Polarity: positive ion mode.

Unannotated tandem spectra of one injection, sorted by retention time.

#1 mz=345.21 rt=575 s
strong (>30%): 188.0705 345.2050
medium (5-30%): 81.0700 93.0698 95.0855 107.0855 109.1013 119.0854 121.1011 131.0853 133.1009 145.1009 313.1790 327.1956

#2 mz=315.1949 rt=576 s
strong (>30%): 297.1843 315.1949
medium (5-30%): 81.0700 93.0698 95.0854 107.0854 119.0853 121.1009 133.1007 145.1011 157.1010 159.1165 195.1156 269.1898

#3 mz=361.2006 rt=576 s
strong (>30%): 95.0854 343.1897 361.1985
medium (5-30%): 81.0699 93.0698 105.0701 107.0856 109.0648 119.0853 121.1012 123.0804 133.1011 145.1013 329.1743

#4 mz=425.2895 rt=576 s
strong (>30%): 95.0490 109.1011 155.0701
medium (5-30%): 81.0699 83.0492 93.0698 95.0854 109.0647 121.1010 123.1166 135.1165 151.1116 159.1167 193.1584

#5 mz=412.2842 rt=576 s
strong (>30%): 93.0698 96.0807 107.0854 112.0756 119.0854 147.1166 204.1016 269.1898 394.2740
medium (5-30%): 81.0700 95.0854 105.0699 121.1011 157.1010

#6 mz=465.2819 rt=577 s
strong (>30%): 447.2717 465.2822
medium (5-30%): 303.1924 321.1669 321.2040
weak (<5%): 81.0700 93.0698 95.0490 105.0695 107.0854 133.1010 145.1010 181.0416 359.2559

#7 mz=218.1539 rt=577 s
strong (>30%): 120.0443 200.1430 218.1538
medium (5-30%): 130.0649 158.0960 171.1042
weak (<5%): 92.0492 106.0651 118.0650 134.0596 144.0808 148.1120 156.0806 164.1070

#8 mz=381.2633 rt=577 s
strong (>30%): 79.0543 81.0700 91.0542 95.0854 105.0698 119.0854 147.1167
medium (5-30%): 93.0698 97.0648 107.0854 115.0753 121.1011 143.0702 165.1272

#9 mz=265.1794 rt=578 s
strong (>30%): 177.0908 219.1744 233.1532 247.1691 265.1806
medium (5-30%): 107.0854 121.1011 135.0803 145.1010 149.0962 159.1170 173.0961 191.1064 205.1221

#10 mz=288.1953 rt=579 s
strong (>30%): 106.0862 288.1953
medium (5-30%): 88.0757 148.1119 216.1382 227.2004 242.1901 270.1848
weak (<5%): 95.0854 106.0653 149.1324 167.1429 228.1382 242.1535

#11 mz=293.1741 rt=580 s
strong (>30%): 95.0854 107.0854 109.0647 109.1012 119.0855 121.1011 135.0802 145.1011 159.1171 233.1534 261.1485 275.1638 275.1998 293.1742

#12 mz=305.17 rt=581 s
strong (>30%): 95.0855 107.0856 109.0649 109.1011 119.0854 121.1011 133.1013 157.1014 159.1170 245.1533 259.1688 287.1643 287.2003 305.1740

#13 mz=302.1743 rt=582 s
strong (>30%): 83.0492 123.1167 284.1639
medium (5-30%): 81.0700 82.0778 84.0444 86.0600 107.0854 115.0388 122.1089 125.0960 228.1381 256.1693
weak (<5%): 266.1536

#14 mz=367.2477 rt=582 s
strong (>30%): 109.1011
medium (5-30%): 81.0700 83.0492 85.1012 95.0491 95.0854 97.0283 107.0854 109.0647 121.1011 133.1010 161.0958 181.0858 193.1587

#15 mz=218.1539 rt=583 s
strong (>30%): 125.0960 218.1538
medium (5-30%): 81.0700 94.0651 106.0651 107.0854 146.0963 162.1277 172.1118 200.1431
weak (<5%): 83.0491 93.0573 120.0445 144.0807

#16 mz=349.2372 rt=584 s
strong (>30%): 81.0699 93.0700 95.0854 107.0854 119.0854 121.1010 133.1010 145.1011 159.1169 173.1324 215.1791 233.1171 239.1794 257.1896

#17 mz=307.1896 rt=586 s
strong (>30%): 95.0854 97.0647 113.0960 155.1064 261.1844 289.1799 307.1892
medium (5-30%): 85.0648 107.0855 109.0646 119.0854 121.1009 145.1009 275.1636

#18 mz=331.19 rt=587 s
strong (>30%): 81.0699 313.1792 313.2180 331.1893
medium (5-30%): 84.0808 95.0854 107.0854 109.0648 109.1011 119.0852 145.1012 271.1690 285.1842 299.1630

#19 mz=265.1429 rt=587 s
strong (>30%): 107.0490 177.0544 205.1222 233.1170 265.1425
medium (5-30%): 79.0543 145.1011 149.0597 159.0439 159.1166 187.1115 215.1066 219.1740 233.1524

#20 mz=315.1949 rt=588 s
strong (>30%): 297.1842 315.1950
medium (5-30%): 81.0699 93.0700 95.0854 107.0852 119.0854 121.1013 133.1010 145.1012 157.1013 199.1112 269.1895 297.1482

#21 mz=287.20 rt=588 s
strong (>30%): 151.1114 269.1536 287.2002
medium (5-30%): 105.0699 107.0855 119.0853 133.1010 145.1009 159.1166 171.1167 173.1322 185.1320 227.1432 269.1898

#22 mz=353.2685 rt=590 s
strong (>30%): 85.1012 109.1011
medium (5-30%): 93.0698 95.0854 105.0699 119.0854 121.1011 145.1010 161.1324 173.1323 185.1322 287.2362 299.2353 317.2460

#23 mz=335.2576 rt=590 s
strong (>30%): 81.0699 93.0698 95.0854 105.0697 107.0855 109.1011 119.0853 121.1008 133.1011 145.1011 157.1011 159.1164 193.1590 317.2105

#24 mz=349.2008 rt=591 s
strong (>30%): 81.0699 85.0648 95.0854 107.0855 109.0648 109.1011 119.0855 133.1008 145.1010 157.1010 159.1169 317.1742 331.1900 349.1996

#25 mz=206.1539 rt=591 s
strong (>30%): 188.1432 206.1537
medium (5-30%): 93.0572 94.0650 95.0854 104.0493 118.0649 130.0652 132.0807 146.0963 158.0962 159.1043
weak (<5%): 106.0650 145.0889

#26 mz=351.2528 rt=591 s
strong (>30%): 95.0855 105.0698 107.0855 119.0855 121.1011 133.1010 147.1168 159.1166 161.1324 163.1116 175.1478 259.2054 310.1771 351.2523

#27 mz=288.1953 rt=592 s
strong (>30%): 167.1428 200.1431 218.1538
medium (5-30%): 125.0959 146.0962 149.1323 172.1118 185.1534 214.1587 242.1899 260.2003
weak (<5%): 104.0493 122.0599 204.1016

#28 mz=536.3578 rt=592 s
strong (>30%): 104.1069 536.3579
medium (5-30%): 132.1018 178.1073
weak (<5%): 86.0964

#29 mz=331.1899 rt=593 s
strong (>30%): 313.1792 331.1894
medium (5-30%): 81.0700 93.0699 95.0855 107.0855 119.0855 121.1013 133.1009 159.1165 167.1430 171.1167 271.1689 285.1845

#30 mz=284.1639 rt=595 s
strong (>30%): 266.1535 284.1640
medium (5-30%): 111.0804 186.1275 228.1381 235.1329 237.1144 242.1534 252.1385
weak (<5%): 210.1275 214.1587 236.1063

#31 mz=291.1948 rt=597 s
strong (>30%): 191.1428 291.1943
medium (5-30%): 95.0855 99.0440 109.0648 119.0854 133.1009 135.0802 155.1065 169.1585 170.1618 231.1373 233.1532 273.1842

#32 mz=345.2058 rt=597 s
strong (>30%): 327.1946 345.2048
medium (5-30%): 81.0699 93.0699 95.0856 107.0854 109.1010 119.0855 121.1011 133.1010 145.1006 157.1014 159.1169 313.1784

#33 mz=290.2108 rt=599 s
strong (>30%): 122.0599 169.1586
medium (5-30%): 95.0854 97.1011 109.1011 151.1480 216.1742 272.2010 290.2126
weak (<5%): 81.0699 85.0648 94.0651 272.1720

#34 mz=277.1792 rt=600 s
strong (>30%): 147.0439 165.0545 221.1171
medium (5-30%): 137.0596 203.1063 259.1688 277.1794
weak (<5%): 81.0699 89.0596 107.0855 121.1012 161.0957 217.1584 245.1533

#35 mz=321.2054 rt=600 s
strong (>30%): 219.1379 321.2063
medium (5-30%): 95.0854 105.0699 107.0855 109.0647 109.1010 119.0852 121.1010 133.1009 147.1167 175.1481 191.1425 193.1583

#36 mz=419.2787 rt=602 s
strong (>30%): 81.0700 85.0648 93.0699 95.0854 105.0700 107.0855 109.1011 119.0859 121.1011 133.1012 135.0805 145.1011 149.0959 419.2790

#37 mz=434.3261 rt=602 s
strong (>30%): 112.1120 434.3262
medium (5-30%): 416.3157
weak (<5%): 93.0698 177.1272 398.3055

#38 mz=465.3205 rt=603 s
strong (>30%): 95.0854 109.1011 211.2054 285.2417
medium (5-30%): 81.0700 85.1010 97.1013 107.0857 109.0647 121.1011 123.1166 125.0596 133.1008 145.1011

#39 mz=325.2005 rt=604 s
strong (>30%): 209.1168 237.1117
medium (5-30%): 111.0438 153.0543 181.0491 191.1063 269.1376 293.1738
weak (<5%): 115.0387 181.1218 219.1012 251.1268 325.2006

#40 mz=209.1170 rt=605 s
strong (>30%): 163.1116 191.1064 209.1173
medium (5-30%): 93.0699 105.0698 107.0854 111.0440 121.1011 135.0806 135.1168 145.1011 149.0960 153.0546 181.1220

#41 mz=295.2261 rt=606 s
strong (>30%): 109.1011 149.1324
medium (5-30%): 81.0700 93.0698 95.0854 107.0854 121.1011 133.1011 135.1166 137.0960 201.1634 259.2045 277.2156 295.2303

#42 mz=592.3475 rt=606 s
strong (>30%): 130.0498 134.0811 144.0654 190.0708 592.3503
medium (5-30%): 93.0698 98.0600 102.0550 105.0699 107.0854 116.0706 162.0764 184.0737 282.1190

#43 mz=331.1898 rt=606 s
strong (>30%): 81.0700 95.0855 109.1012 111.0441 119.0854 133.1012 145.1010 159.1169 271.1691 285.1845 313.1792 331.1891
medium (5-30%): 299.1635 313.2151

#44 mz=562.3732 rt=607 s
strong (>30%): 104.1068 562.3734
medium (5-30%): 132.1017 178.1072
weak (<5%): 86.0964

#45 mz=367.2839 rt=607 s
strong (>30%): 95.0855 107.0854 109.1011 119.0854 131.0853 145.1010 159.1167 161.1323 173.1322 185.1326 187.1479 301.2521 313.2512 331.2626

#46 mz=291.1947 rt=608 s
strong (>30%): 249.1846 273.1854 291.1954
medium (5-30%): 81.0700 95.0854 99.0440 107.0856 109.0649 109.1012 119.0856 121.1010 145.1011 147.1167 231.1375

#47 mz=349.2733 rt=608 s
strong (>30%): 81.0700 93.0698 95.0854 105.0698 107.0854 109.1013 119.0856 121.1011 133.1009 145.1013 147.1165 159.1167 173.1326 317.1743

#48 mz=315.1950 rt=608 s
strong (>30%): 187.1116 229.1950 297.1841 315.1945
medium (5-30%): 95.0854 107.0855 109.1011 131.0854 145.1010 173.1322 199.1118 213.1281 241.1222 269.1892

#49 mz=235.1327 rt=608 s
strong (>30%): 217.1222 235.1324
medium (5-30%): 119.0854 133.0648 147.0803 175.0752 175.1114 179.0700 188.0829
weak (<5%): 95.0854 105.0698 133.1010 147.1168 189.1272

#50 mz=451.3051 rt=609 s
strong (>30%): 83.0492 125.0596 143.0702
medium (5-30%): 79.0543 81.0699 93.0698 95.0855 97.0648 105.0700 107.0856 109.1011 119.0855 121.1009 133.1008

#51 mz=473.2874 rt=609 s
strong (>30%): 473.2938
medium (5-30%): 81.0700 93.0698 95.0854 107.0856 109.1012 119.0855 121.1010 133.1009 135.0807 135.1168 145.1011 157.1011 159.1169

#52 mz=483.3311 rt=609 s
strong (>30%): 83.0492 95.0854 121.1010 125.0596 135.1166 143.0701 447.3073 465.3207
medium (5-30%): 81.0699 93.0698 107.0854 133.1010 145.1010 429.2994

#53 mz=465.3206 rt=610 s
strong (>30%): 81.0700 83.0492 93.0698 95.0855 107.0854 109.1012 119.0854 121.1011 125.0597 133.1010 135.1166 143.0702 145.1009 159.1168

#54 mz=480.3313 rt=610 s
strong (>30%): 339.2892
medium (5-30%): 81.0700 83.0856 93.0698 95.0854 97.1011 105.0698 107.0855 109.1010 121.1009 125.0960 133.1012 135.1165 169.1222

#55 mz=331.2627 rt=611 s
strong (>30%): 81.0699 93.0698 95.0854 105.0699 107.0854 109.1012 119.0854 121.1010 133.1013 135.0806 145.1011 157.1009 271.1690 313.1790

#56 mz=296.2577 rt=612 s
strong (>30%): 81.0700 109.1011 127.1117 135.1167 169.1222 279.2313
medium (5-30%): 95.0854 107.0855 119.0854 123.1168 137.0961 153.1273 261.2209 296.2578

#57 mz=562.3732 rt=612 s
strong (>30%): 104.1069 562.3738
medium (5-30%): 132.1018
weak (<5%): 81.0699 86.0964

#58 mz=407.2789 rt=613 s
strong (>30%): 81.0699 83.0491 95.0490 109.1011 193.1585
medium (5-30%): 93.0698 109.0646 121.1011 123.1167 135.1166 145.1010 151.1116 155.0702 159.1167

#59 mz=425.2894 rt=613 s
strong (>30%): 83.0492 95.0490 109.1011 155.0702 159.1167 193.1584 321.2057 389.2689
medium (5-30%): 81.0699 93.0698 121.1011 123.1167 135.1166 151.1115

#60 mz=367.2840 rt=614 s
strong (>30%): 85.1012
medium (5-30%): 95.0854 107.0855 109.1011 119.0855 133.1010 145.1012 173.1325 175.1481 187.1477 215.1430 301.2520 313.2515 331.2632

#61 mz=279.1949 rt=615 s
strong (>30%): 219.1743 247.1689
medium (5-30%): 81.0699 95.0854 107.0854 109.1011 121.1011 133.1010 145.1011 151.1115 159.1167 201.1634 229.1585 279.1960

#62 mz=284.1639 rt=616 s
strong (>30%): 266.1536 284.1641
medium (5-30%): 228.1381
weak (<5%): 139.0753 186.1273 194.0963 210.1276 222.0916 227.1299 236.1068 237.1148 238.1589 251.1306 266.2140

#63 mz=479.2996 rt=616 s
strong (>30%): 83.0492 109.1011 145.1011 193.1585
medium (5-30%): 81.0700 93.0698 107.0855 109.0647 121.1011 123.1167 151.1116 159.1167 205.1222 229.1222

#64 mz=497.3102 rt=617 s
strong (>30%): 109.1011 145.1010 159.1167 193.1584 393.2274 461.2896
medium (5-30%): 81.0699 83.0492 93.0698 107.0855 151.1118 184.0729 205.1219 303.1945

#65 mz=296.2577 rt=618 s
strong (>30%): 81.0699 95.0854 109.1011 121.1011 135.1166 153.1273 261.2207 279.2312
medium (5-30%): 83.0856 93.0698 107.0854 233.2265 243.2103 296.2578

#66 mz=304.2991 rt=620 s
strong (>30%): 304.2991
medium (5-30%): 80.0496 91.0541 212.2371
weak (<5%): 113.0596

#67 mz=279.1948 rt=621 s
strong (>30%): 145.1011 159.1167 201.1637 247.1690
medium (5-30%): 81.0700 93.0699 95.0853 107.0853 109.0648 109.1012 111.0803 121.1011 125.0960 149.0234

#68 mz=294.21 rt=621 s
strong (>30%): 161.0960 203.1064 221.1172
medium (5-30%): 165.0546 175.1115 179.1066
weak (<5%): 277.1788

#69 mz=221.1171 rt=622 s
strong (>30%): 161.0960 165.0546 179.1066 221.1164
medium (5-30%): 105.0699 107.0851 119.0859 133.1012 137.0595 147.1170 161.1327 175.1113 193.1225 203.1063

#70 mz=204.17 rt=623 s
strong (>30%): 106.0650
medium (5-30%): 186.1356
weak (<5%): 171.1120

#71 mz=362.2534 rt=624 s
strong (>30%): 111.0439 115.0752 129.0544 143.0701 153.1272 161.0807
medium (5-30%): 83.0491 97.0647 101.0596 135.1166 147.0649 185.1533 281.1741 331.2112

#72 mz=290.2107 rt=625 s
strong (>30%): 272.2004 290.2108
medium (5-30%): 106.0650 146.0962 164.1069 172.1118 202.1587 214.1588
weak (<5%): 104.0493 132.0805 144.0807 186.1274 206.1174 254.1902

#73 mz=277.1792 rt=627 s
strong (>30%): 235.1690 277.1796
medium (5-30%): 107.0853 161.0962 179.1066
weak (<5%): 81.0699 93.0697 95.0856 105.0696 109.1010 119.0855 121.1011 159.1165 175.1114

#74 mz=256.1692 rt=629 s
strong (>30%): 214.1588 256.1697
medium (5-30%): 144.0805 172.1116 186.1274 212.1427

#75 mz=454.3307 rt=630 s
strong (>30%): 93.0698 95.0853 105.0697 107.0854 109.1012 119.0854 121.0647 121.1010 133.1011 147.0801 147.1166 159.1166 187.1479 436.3202

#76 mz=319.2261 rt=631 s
strong (>30%): 107.0855 111.1167 301.2160 319.2255
medium (5-30%): 81.0700 95.0855 109.1011 119.0855 121.1011 133.1011 159.1164 173.1322 191.1063 287.1635

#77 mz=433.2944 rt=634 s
strong (>30%): 83.0492 143.0702
medium (5-30%): 81.0700 93.0699 95.0854 97.0647 107.0855 109.1011 119.0855 121.1010 125.0597 133.1010 135.1165 145.1009

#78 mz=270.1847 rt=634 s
strong (>30%): 242.1899 270.1846
medium (5-30%): 172.1118 184.1118 200.1431 214.1588

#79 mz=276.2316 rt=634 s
strong (>30%): 258.2212 276.2314
medium (5-30%): 81.0699 95.0857 99.0437 106.0647 109.1012 123.1164 160.1116 165.1638 235.1690
weak (<5%): 94.0651 133.1008 216.1757

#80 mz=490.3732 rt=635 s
strong (>30%): 104.1069 490.3734
medium (5-30%): 132.1018
weak (<5%): 86.0964

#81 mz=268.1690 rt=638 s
strong (>30%): 212.1433 268.1698
medium (5-30%): 208.1777 210.1278
weak (<5%): 182.0960 184.1118 211.1356

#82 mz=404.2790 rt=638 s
strong (>30%): 151.1117 386.2687 404.2810
medium (5-30%): 81.0699 95.0490 95.0854 107.0856 109.1010 113.0593 119.0853 133.1010 161.1320 262.1810 368.2574

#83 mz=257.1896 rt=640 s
strong (>30%): 131.0854 133.1010 135.1166 145.1011 173.1323 257.1884
medium (5-30%): 95.0854 105.0698 123.0803 159.1167 161.1323 171.1166 201.1271 215.1793

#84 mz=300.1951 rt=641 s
strong (>30%): 244.1692 300.1951
medium (5-30%): 214.1224 228.1381 242.1538 243.1615 256.1327 285.1717
weak (<5%): 238.1224

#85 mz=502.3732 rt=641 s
strong (>30%): 89.0597 121.0647 133.0859 165.0910 291.2311 359.2061
medium (5-30%): 85.1013 93.0700 95.0853 147.0803 177.1121 209.1165 247.2052 485.3469

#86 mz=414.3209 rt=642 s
strong (>30%): 89.0596 121.0647 165.0909 271.1535
medium (5-30%): 85.1012 93.0699 133.0858 147.0802 177.1122 209.1168 291.2321 397.2944
weak (<5%): 91.0540 247.2050

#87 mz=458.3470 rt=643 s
strong (>30%): 89.0597 121.0646 133.0858 165.0908 291.2315 315.1797
medium (5-30%): 81.0699 85.1012 93.0697 95.0856 107.0855 109.1012 209.1169 441.3205

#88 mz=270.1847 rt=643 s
strong (>30%): 214.1588 270.1848
medium (5-30%): 172.1119 200.1431 212.1432
weak (<5%): 184.1117 186.1275

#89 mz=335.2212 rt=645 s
strong (>30%): 219.1380 335.2224
medium (5-30%): 95.0855 109.1012 121.1011 125.0595 163.0749 175.1115 177.1272 181.0856 201.1272 243.1744 271.1685 303.1952

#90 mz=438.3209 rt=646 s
strong (>30%): 81.0699 95.0854 161.1324 283.2413 318.2789 343.2630 378.3003 402.3001 420.3105 438.3213
medium (5-30%): 107.0854 109.1011 121.1011 361.2736

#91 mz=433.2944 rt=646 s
strong (>30%): 143.0702
medium (5-30%): 81.0699 83.0492 93.0698 95.0854 97.0647 107.0854 119.0854 121.1010 125.0596 133.1010 135.1167 175.1479 433.2953
